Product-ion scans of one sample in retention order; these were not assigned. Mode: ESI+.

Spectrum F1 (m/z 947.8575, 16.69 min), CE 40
dominant (60-100%): 67.0548; 69.0705; 81.0704; 88.1126; 93.0702; 95.0860; 617.5791
major (25-60%): 91.0545; 159.1166; 451.9476

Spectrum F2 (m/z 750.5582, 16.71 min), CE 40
dominant (60-100%): 88.1126

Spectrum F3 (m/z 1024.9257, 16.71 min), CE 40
dominant (60-100%): 74.0970; 88.1127; 102.1279
major (25-60%): 81.0701; 110.9490; 184.0741; 246.8324; 365.6900

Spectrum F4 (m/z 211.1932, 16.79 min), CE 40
dominant (60-100%): 88.1125

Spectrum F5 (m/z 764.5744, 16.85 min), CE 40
dominant (60-100%): 102.1280
minor (5-25%): 60.0817

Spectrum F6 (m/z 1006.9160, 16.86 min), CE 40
dominant (60-100%): 88.1125
minor (5-25%): 89.1160; 89.8791; 349.9574; 631.6299; 938.8192

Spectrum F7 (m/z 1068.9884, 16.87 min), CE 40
dominant (60-100%): 102.1280
minor (5-25%): 85.1017

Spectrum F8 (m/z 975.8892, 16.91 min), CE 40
dominant (60-100%): 88.1125; 95.0859; 693.6186
major (25-60%): 69.0706; 81.0702; 93.0706; 313.2488; 526.7352; 615.2115; 645.6167

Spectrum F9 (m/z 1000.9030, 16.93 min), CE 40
dominant (60-100%): 88.1129; 102.1279
major (25-60%): 95.0862; 129.1088; 277.0555; 391.3119; 550.3922; 921.4492

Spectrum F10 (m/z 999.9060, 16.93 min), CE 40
dominant (60-100%): 81.0704; 95.0857; 102.1282; 702.6469
major (25-60%): 88.1126; 109.1015; 292.3323; 310.1540; 563.6970; 672.6003

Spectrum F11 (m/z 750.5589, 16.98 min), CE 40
dominant (60-100%): 88.1125

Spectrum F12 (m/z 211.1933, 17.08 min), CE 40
dominant (60-100%): 88.1126

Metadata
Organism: Mus musculus
MS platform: Thermo Q Exactive Plus Orbitrap
Genotype: Fgf21 floxed control (wild type)
Time: 2 weeks post-surgery
Treatment: transverse aortic constriction
Material: heart
Method: positive ion mode, reversed phase C18
Study: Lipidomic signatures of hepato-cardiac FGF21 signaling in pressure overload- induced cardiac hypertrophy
